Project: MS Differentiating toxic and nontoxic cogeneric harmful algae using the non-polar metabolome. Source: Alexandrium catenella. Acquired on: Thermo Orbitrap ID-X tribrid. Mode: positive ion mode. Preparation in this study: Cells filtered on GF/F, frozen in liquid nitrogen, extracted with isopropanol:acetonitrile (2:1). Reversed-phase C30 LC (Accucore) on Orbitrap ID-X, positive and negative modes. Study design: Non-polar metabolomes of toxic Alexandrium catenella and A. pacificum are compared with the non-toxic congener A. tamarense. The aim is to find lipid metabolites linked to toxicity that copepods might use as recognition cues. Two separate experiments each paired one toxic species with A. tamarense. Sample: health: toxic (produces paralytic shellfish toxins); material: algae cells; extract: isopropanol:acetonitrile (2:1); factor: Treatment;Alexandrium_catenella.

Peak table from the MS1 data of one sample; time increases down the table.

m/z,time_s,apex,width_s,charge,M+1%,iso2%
512.356,114,7.7e5,3,1,26,-
418.353,114,6.4e5,6,1,25,-
466.374,114,4.6e5,4,1,23,-
630.479,114,4.2e5,3,1,34,-
534.400,114,4.2e5,3,1,26,-
641.188,114,3.6e6,3,1,40,10
678.479,114,2.9e6,3,1,33,7
701.246,114,6.0e5,3,1,41,12
586.453,114,5.6e5,3,1,29,-
422.348,114,4.9e5,3,1,31,-
663.170,114,4.2e5,3,1,32,-
634.452,115,2.7e6,3,1,36,6
542.426,115,5.7e5,3,1,31,-
590.426,115,2.3e6,3,1,31,7
438.343,115,7.0e5,6,1,27,-
546.400,116,2.1e6,4,1,29,4
498.400,116,6.3e5,3,1,22,-
581.399,116,5.8e5,4,1,49,11
607.183,117,2.9e6,3,1,39,13
391.263,117,2.4e6,3,1,31,5
502.374,117,1.4e6,4,1,35,-
685.251,117,1.2e6,4,1,48,14
625.193,117,8.7e5,3,1,40,15
647.175,117,8.3e5,3,1,33,13
402.358,117,8.1e5,3,1,20,-
360.362,117,5.7e5,3,-,-,-
454.374,117,4.8e5,3,1,26,-
642.220,117,4.5e5,3,1,44,-
492.353,117,4.3e5,3,1,24,-
666.220,117,4.1e5,3,1,39,-
556.384,117,6.8e5,3,1,44,-
760.542,117,4.9e5,3,1,41,-
716.516,118,1.3e6,3,1,41,8
458.348,118,8.7e5,3,1,28,-
394.316,118,7.2e5,3,-,-,-
595.374,118,4.8e5,3,1,45,-
486.379,118,4.4e5,4,1,31,-
442.353,118,4.2e5,3,1,29,-
672.489,118,2.6e6,3,1,32,7
505.393,118,2.4e6,3,-,-,-
414.321,118,2.1e6,3,1,27,-
456.368,118,1.1e6,2,1,26,-
470.384,118,6.3e5,3,1,25,-
373.253,118,5.6e5,3,1,26,11
325.358,119,1.3e6,3,1,23,-
628.463,119,3.6e6,3,1,33,8
590.390,120,5.8e5,4,1,36,-
908.652,120,5.0e5,3,1,44,-
840.478,120,4.7e5,4,1,42,-
719.471,120,4.7e5,4,-,-,-
1001.722,120,1.1e6,3,1,55,-
580.343,120,5.1e5,4,1,46,-
979.740,121,2.2e6,3,1,52,23
864.626,121,6.9e5,3,1,35,-
570.358,122,1.5e6,3,1,35,-
820.599,122,1.0e6,3,1,46,-
1279.247,122,1.0e6,3,-,-,-
493.381,122,9.9e5,3,-,-,-
652.442,122,8.6e5,4,1,38,-
571.342,122,5.8e5,4,1,37,-
595.342,122,5.2e5,3,1,48,-
173.448,122,5.0e5,4,-,-,-
535.321,122,2.5e6,3,1,38,-
776.573,122,1.7e6,3,1,28,-
630.379,122,1.4e6,3,1,50,-
574.395,122,1.2e6,4,1,35,-
977.583,122,6.0e5,4,2,144,-
517.310,122,4.8e5,3,-,-,-
181.122,122,4.5e5,3,-,-,-
360.363,123,2.8e6,3,1,25,-
732.547,123,2.1e6,3,1,32,6
604.406,123,1.5e6,3,1,34,-
966.045,123,7.6e5,3,2,112,-
656.437,123,7.6e5,2,1,43,-
1306.777,123,7.3e5,4,1,100,58
662.405,123,4.3e5,4,2,79,-
688.521,123,2.9e6,3,1,30,8
666.458,123,5.2e5,3,-,-,-
752.473,123,4.5e5,4,1,64,-
1283.700,123,4.3e5,4,1,100,45
1313.399,123,3.9e5,2,-,-,-
644.494,124,2.8e6,4,1,37,7
502.317,124,3.9e5,3,1,48,-
615.404,124,1.3e6,3,1,47,13
530.348,124,1.3e6,3,1,45,-
588.411,124,1.0e6,4,1,34,-
319.334,124,3.9e5,6,2,51,-
600.468,125,3.9e6,3,1,31,5
391.263,125,2.0e6,3,1,30,-
480.390,125,1.3e6,3,-,-,-
520.355,125,6.3e5,3,-,-,-
607.183,125,5.7e5,3,1,35,-
457.314,125,5.0e5,3,-,-,-
562.402,125,4.5e5,4,1,41,-
385.343,125,4.4e5,3,-,-,-
556.442,125,4.6e6,3,1,29,6
472.363,125,9.4e5,4,1,26,-
671.272,125,5.5e5,3,1,36,-
758.505,125,4.0e5,3,1,56,-
408.332,126,3.9e6,3,1,28,-
436.363,126,1.3e6,3,1,23,-
746.520,126,1.2e6,3,1,44,12
1298.395,126,6.8e5,3,1,101,65
623.177,126,5.9e5,4,1,29,-
413.287,126,5.3e5,4,1,27,-
659.199,126,4.6e5,3,1,30,-
478.410,126,4.4e5,3,1,24,-
686.246,126,4.2e5,3,1,44,-
701.246,127,4.4e6,3,1,48,13
641.188,127,4.4e6,3,1,45,13
663.170,127,1.1e6,3,1,30,11
640.180,127,9.2e5,3,-,-,-
800.604,127,6.6e5,2,1,47,-
682.215,127,6.4e5,4,1,48,-
1281.367,127,6.1e5,3,1,73,54
473.345,127,5.1e5,3,-,-,-
496.421,127,7.9e5,3,1,34,-
626.426,127,6.2e5,4,1,45,-
452.395,128,1.3e6,3,1,25,-
429.319,128,8.1e5,3,1,26,-
407.337,128,7.5e5,3,-,-,-
399.377,128,6.7e5,3,1,26,-
380.337,128,2.8e6,3,1,21,-
408.368,128,1.7e6,3,1,22,-
618.380,128,1.6e6,3,1,32,-
548.301,128,9.5e5,4,1,37,-
364.306,128,8.5e5,3,-,-,-
385.292,128,7.6e5,3,1,18,-
632.395,128,7.4e5,3,1,31,-
450.415,128,4.1e5,3,-,-,-
363.311,129,2.2e6,3,1,17,-
576.332,129,1.2e6,3,1,37,-
856.557,129,1.0e6,4,1,61,18
531.274,129,8.9e5,3,1,37,-
474.778,129,6.2e5,3,2,66,-
473.779,129,5.8e5,3,2,48,-
922.667,129,4.5e5,3,1,40,-
660.429,129,4.0e5,3,-,-,-
640.442,129,4.4e6,4,1,38,8
654.458,129,2.3e6,3,1,42,-
319.284,129,2.1e6,3,1,17,-
364.342,129,1.5e6,3,1,26,-
834.615,129,1.2e6,3,1,42,8
336.311,129,1.2e6,3,1,19,-
870.572,129,9.0e5,3,1,51,-
596.416,129,8.0e5,3,1,39,-
878.641,129,6.7e5,3,1,47,-
590.351,129,6.3e5,3,1,46,-
595.342,129,5.6e5,3,-,-,-
1278.745,130,2.7e6,2,1,73,39
1283.701,130,2.0e6,3,1,80,30
630.379,130,1.8e6,3,1,29,-
978.542,130,1.1e6,5,1,54,-
480.787,130,1.0e6,3,2,52,-
535.321,130,1.0e6,3,1,48,-
481.786,130,9.8e5,3,2,57,-
692.473,130,8.5e5,2,1,34,-
744.505,130,7.0e5,3,1,61,-
704.452,130,6.7e5,4,1,64,-
836.588,130,5.3e5,4,1,56,-
530.803,130,4.9e5,3,2,47,-
690.436,130,4.4e5,4,1,52,-
719.463,130,4.4e5,4,-,-,-
918.574,130,3.9e5,8,-,-,-
854.493,130,3.8e6,3,1,45,12
488.794,130,1.7e6,4,2,60,-
790.589,130,1.5e6,3,1,45,13
487.795,130,1.4e6,4,2,71,-
675.401,130,9.9e5,4,-,-,-
352.321,130,7.2e5,7,1,33,-
537.811,130,6.9e5,3,2,80,-
312.363,130,6.8e5,3,1,29,-
598.453,130,3.9e5,3,-,-,-
738.426,131,4.2e6,3,1,46,13
746.563,131,2.2e6,3,1,36,-
637.305,131,1.9e6,3,1,32,-
726.417,131,5.6e5,3,-,-,-
642.458,131,4.2e5,4,1,42,-
173.448,131,3.9e5,7,-,-,-
702.536,132,2.8e6,3,1,40,-
980.558,132,2.0e6,7,1,64,24
353.389,132,1.9e6,4,1,25,-
964.563,132,8.1e5,9,-,-,-
962.547,132,7.5e5,4,1,55,-
818.542,132,5.7e5,9,1,58,-
420.332,132,5.7e5,3,-,-,-
868.524,132,4.4e5,10,-,-,-
369.348,132,3.9e5,4,1,30,-
658.510,132,3.2e6,3,1,38,9
584.416,132,1.4e6,3,1,31,-
609.198,132,5.9e5,3,1,28,-
832.557,132,5.9e5,10,1,41,-
985.513,132,5.6e5,4,1,51,-
669.256,132,5.1e5,3,1,35,-
614.484,133,3.8e6,3,1,32,-
640.204,133,6.9e5,3,1,40,-
538.372,133,4.8e5,3,-,-,-
623.178,133,4.3e5,4,1,39,-
804.562,133,3.1e6,3,1,50,13
369.384,133,2.0e6,3,1,25,-
904.594,133,6.5e5,3,1,75,-
523.374,133,5.2e5,3,1,21,-
950.599,133,5.0e5,9,-,-,-
934.604,133,4.6e5,10,-,-,-
876.583,133,4.4e5,11,1,41,-
665.500,133,4.1e5,3,2,74,-
965.566,134,4.2e5,5,-,-,-
772.521,134,2.5e6,3,1,41,10
430.389,134,1.5e6,3,1,30,-
788.567,134,1.3e6,3,1,45,14
794.503,134,1.3e6,3,1,39,11
615.405,134,1.1e6,7,1,42,9
980.709,134,3.8e5,3,-,-,-
482.405,135,4.4e6,3,1,25,3
774.552,135,2.3e6,3,1,55,15
1357.800,135,1.5e6,3,1,67,35
1352.845,135,1.1e6,3,1,62,35
805.449,135,6.4e5,2,-,-,-
510.436,135,5.4e5,3,1,36,-
487.361,135,5.3e5,3,-,-,-
850.568,135,5.2e5,10,-,-,-
800.494,135,4.7e5,3,-,-,-
1380.877,135,4.7e5,3,1,90,49
898.604,135,2.5e6,3,1,57,20
821.445,135,1.4e6,4,1,61,12
680.473,135,1.3e6,4,1,53,13
554.176,135,1.1e6,3,1,28,16
803.434,135,9.7e5,3,1,52,-
694.489,135,7.6e5,3,1,49,-
582.207,135,6.8e5,3,-,-,-
892.657,135,6.2e5,3,1,53,-
691.467,135,5.1e5,3,2,64,-
816.562,135,5.0e5,7,1,51,-
868.557,135,4.9e5,3,1,48,-
371.101,135,4.1e5,3,-,-,-
882.609,135,3.8e5,4,1,57,-
438.379,136,4.3e6,3,1,24,-
816.490,136,3.2e6,6,1,51,12
848.631,136,9.7e5,3,1,55,15
466.410,136,9.0e5,3,1,26,-
802.547,136,8.4e5,7,1,57,-
443.334,136,7.3e5,3,1,33,-
676.500,136,6.4e5,3,1,30,-
421.352,136,5.6e5,2,-,-,-
388.394,136,1.6e6,3,1,25,-
422.384,136,1.4e6,3,1,29,-
786.552,136,1.2e6,3,1,43,-
800.495,136,1.0e6,10,-,-,-
636.447,136,7.2e5,3,1,54,18
399.308,136,7.1e5,3,1,19,-
666.458,136,5.2e5,7,1,56,-
669.454,136,5.2e5,3,2,75,-
732.505,136,4.6e5,4,1,48,-
300.290,136,4.0e5,3,-,-,-
746.520,136,3.8e5,3,-,-,-
723.542,136,3.8e5,3,2,63,-
696.505,136,3.8e5,3,-,-,-
394.353,137,3.4e6,3,1,23,-
854.555,137,2.8e6,3,1,47,26
377.326,137,1.8e6,3,1,24,-
804.605,137,1.5e6,3,1,46,-
289.216,137,5.9e5,3,-,-,-
647.441,137,5.9e5,3,2,75,-
599.410,137,5.4e5,10,1,62,-
786.537,137,5.2e5,3,1,54,-
464.431,137,5.0e5,3,-,-,-
765.457,137,4.2e5,6,1,63,-
568.442,137,3.8e5,3,-,-,-
682.489,137,3.8e5,4,-,-,-
760.578,138,2.1e6,3,1,47,-
378.358,138,1.2e6,3,1,21,-
625.428,138,6.5e5,4,2,96,-
488.794,138,6.2e5,3,2,79,-
783.552,138,3.8e5,4,1,70,40
716.552,138,3.1e6,3,1,35,8
1008.589,138,2.5e6,4,1,64,20
333.300,138,2.1e6,3,1,17,-
350.326,138,1.3e6,3,1,28,-
805.450,138,1.2e6,4,1,41,15
407.436,138,9.6e5,4,1,28,-
355.282,138,7.9e5,3,-,-,-
603.415,138,7.5e5,4,2,63,-
487.795,138,5.7e5,3,2,59,-
1001.596,138,4.8e5,3,1,68,23
848.587,138,4.4e5,3,-,-,-
823.461,138,4.0e5,4,1,49,-
818.578,139,2.8e6,3,1,48,-
772.536,139,2.7e6,3,1,56,-
501.811,139,1.3e6,3,2,52,-
784.468,139,1.3e6,3,1,41,-
798.483,139,1.2e6,3,1,52,-
502.810,139,1.1e6,3,2,89,-
840.539,139,1.0e6,3,1,44,36
992.594,139,9.9e5,6,1,66,-
581.401,139,9.2e5,4,2,65,-
818.505,139,9.1e5,4,1,49,16
494.803,139,8.7e5,2,2,42,-
860.588,139,7.8e5,8,-,-,-
714.390,139,6.5e5,3,1,48,-
495.802,139,6.4e5,3,2,63,-
801.498,139,6.1e5,6,1,42,-
834.573,139,5.9e5,10,1,60,-
1013.545,139,5.6e5,6,1,78,25
742.421,139,5.5e5,3,-,-,-
990.579,139,5.2e5,4,1,64,-
684.468,139,4.4e5,4,1,46,-
506.849,139,4.1e5,6,2,54,-
354.337,139,4.0e5,11,1,31,-
800.604,139,3.9e5,4,-,-,-
672.526,139,3.8e6,3,1,43,6
1456.936,139,2.6e6,3,1,82,42
864.620,139,1.8e6,3,1,47,13
427.303,139,1.5e6,4,1,27,-
387.311,139,7.5e5,3,-,-,-
559.388,139,6.9e5,4,2,58,-
820.557,139,6.8e5,4,1,40,-
422.348,139,6.4e5,2,-,-,-
537.375,139,6.2e5,3,2,81,-
736.500,139,6.0e5,3,1,45,-
1439.909,139,4.8e5,3,1,73,-
912.620,139,4.2e5,3,-,-,-
628.500,140,4.2e6,3,1,38,-
804.562,140,1.9e6,8,-,-,-
1473.963,140,1.7e6,3,1,84,37
431.384,140,1.2e6,7,-,-,-
836.552,140,5.9e5,4,1,42,50
908.625,140,5.4e5,3,1,53,-
450.379,140,4.0e5,3,-,-,-
629.347,140,2.0e6,3,1,39,-
882.525,140,1.5e6,3,1,38,12
624.447,140,1.0e6,3,1,33,-
734.463,140,1.0e6,3,1,49,-
776.510,140,7.8e5,3,1,47,-
924.639,140,6.8e5,2,-,-,-
968.664,140,5.6e5,4,1,42,-
515.362,140,5.5e5,3,2,49,-
790.526,140,4.1e5,3,1,56,-
1012.691,140,3.9e5,3,1,46,-
862.604,141,8.2e5,13,1,67,-
878.599,141,7.5e5,14,-,-,-
720.505,141,6.7e5,6,-,-,-
910.604,141,6.4e5,4,1,60,-
734.521,141,5.4e5,4,-,-,-
728.510,141,4.2e5,3,-,-,-
706.489,141,4.0e5,6,1,52,-
846.609,141,2.2e6,3,1,48,-
400.426,141,1.4e6,3,1,27,-
910.640,142,1.4e6,4,1,76,-
1260.011,142,9.5e5,2,1,124,-
952.687,142,7.4e5,3,1,64,31
917.554,142,7.1e5,3,1,58,-
414.442,142,6.7e5,3,-,-,-
836.586,142,6.4e5,4,1,42,-
880.613,142,5.8e5,4,1,67,-
906.672,142,5.4e5,3,1,45,-
923.636,142,5.2e5,4,-,-,-
524.452,142,4.7e5,4,-,-,-
980.719,143,2.8e6,3,1,63,18
1775.215,143,1.1e6,2,1,95,-
938.672,143,7.3e5,3,1,43,-
862.646,143,5.4e5,3,1,52,-
850.603,143,4.8e5,3,1,79,-
807.556,143,1.4e6,3,1,42,15
825.567,143,1.2e6,3,1,70,16
843.577,143,1.1e6,2,1,59,17
861.589,143,1.1e6,4,1,67,26
1010.656,143,9.4e5,4,1,77,-
545.403,143,9.2e5,3,-,-,-
748.407,143,6.7e5,3,1,35,23
1239.844,143,5.8e5,4,1,82,36
878.614,143,5.1e5,2,1,41,-
879.602,143,4.8e5,10,-,-,-
792.561,143,4.6e5,5,1,43,-
748.534,143,4.3e5,5,-,-,-
1015.612,143,4.2e5,5,1,67,-
1234.888,143,3.8e5,2,1,78,-
457.350,144,3.9e6,3,1,29,-
452.395,144,3.1e6,4,1,35,-
501.376,144,2.0e6,3,1,38,-
844.521,144,1.3e6,6,1,52,-
714.605,144,7.9e5,6,1,56,-
818.620,144,7.5e5,4,1,60,-
798.537,144,4.7e5,4,1,58,-
849.476,144,4.7e5,6,1,78,-
435.368,144,3.9e5,3,-,-,-
708.543,144,3.0e6,3,-,-,-
406.329,144,1.5e6,5,1,30,-
427.195,144,1.4e6,3,1,29,-
798.573,144,1.2e6,4,1,61,-
846.573,144,1.1e6,9,1,49,-
920.586,144,1.0e6,3,1,60,-
533.255,144,8.7e5,4,-,-,-
340.394,144,5.2e5,3,-,-,-
1360.070,144,4.7e5,3,1,110,-
954.539,144,4.4e5,4,1,44,-
379.263,144,4.2e5,4,-,-,-
676.479,144,4.1e5,3,1,34,-
713.511,145,3.8e6,3,1,44,11
685.578,145,2.4e6,3,-,-,-
703.588,145,2.2e6,3,-,-,-
